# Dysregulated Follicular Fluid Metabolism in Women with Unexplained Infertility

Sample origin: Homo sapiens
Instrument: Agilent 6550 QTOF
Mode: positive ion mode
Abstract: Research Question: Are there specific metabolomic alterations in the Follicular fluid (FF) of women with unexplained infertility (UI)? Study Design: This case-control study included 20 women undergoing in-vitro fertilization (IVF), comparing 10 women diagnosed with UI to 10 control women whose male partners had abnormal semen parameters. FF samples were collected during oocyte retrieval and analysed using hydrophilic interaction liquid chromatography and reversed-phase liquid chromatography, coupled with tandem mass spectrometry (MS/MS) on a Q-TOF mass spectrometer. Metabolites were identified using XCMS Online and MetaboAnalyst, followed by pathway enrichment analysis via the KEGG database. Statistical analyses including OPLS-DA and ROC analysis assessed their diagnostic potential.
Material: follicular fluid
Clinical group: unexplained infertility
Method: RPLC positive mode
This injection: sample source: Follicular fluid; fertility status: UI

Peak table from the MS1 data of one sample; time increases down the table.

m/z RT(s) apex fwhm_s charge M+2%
129.0678 9 3.9e2 13 - -
536.5737 10 3.1e2 8 - -
124.0762 11 3.4e2 9 - -
362.6977 11 3.0e2 17 - -
101.0183 13 5.2e2 12 - -
215.0891 13 3.9e2 10 - -
312.7534 15 3.9e2 17 - -
162.0560 16 7.4e2 27 - -
255.1063 16 2.7e2 12 - -
146.0616 18 8.9e2 11 - -
237.0621 18 5.7e2 34 - -
211.0205 18 3.7e2 19 - -
540.5911 18 3.2e2 19 - -
147.0452 19 1.5e3 11 - -
126.0546 19 4.2e2 11 - -
148.0952 20 3.2e2 14 - -
125.1054 21 5.9e2 34 - -
418.6604 21 3.0e2 13 - -
594.5317 21 3.0e2 9 - -
136.0440 22 4.5e2 7 - -
215.1243 22 3.9e2 14 - -
209.1519 22 3.1e2 17 - -
392.9502 22 2.7e2 14 - -
120.0541 24 6.7e2 9 - -
238.0568 24 4.7e2 12 - -
207.0790 24 4.4e2 12 - -
209.1156 24 4.1e2 26 - -
192.9281 24 4.1e2 10 - -
125.9859 25 5.8e2 25 - -
127.5559 25 4.5e2 13 - -
274.9812 25 3.5e2 12 - -
149.0629 26 1.1e3 36 - -
229.0841 26 5.9e2 16 - -
134.0594 26 5.5e2 24 - -
174.1113 26 5.1e2 6 - -
133.9269 26 4.4e2 7 - -
163.1108 26 3.8e2 8 - -
235.0721 26 3.5e2 16 - -
166.0533 26 3.1e2 10 - -
162.0645 27 5.8e2 9 - -
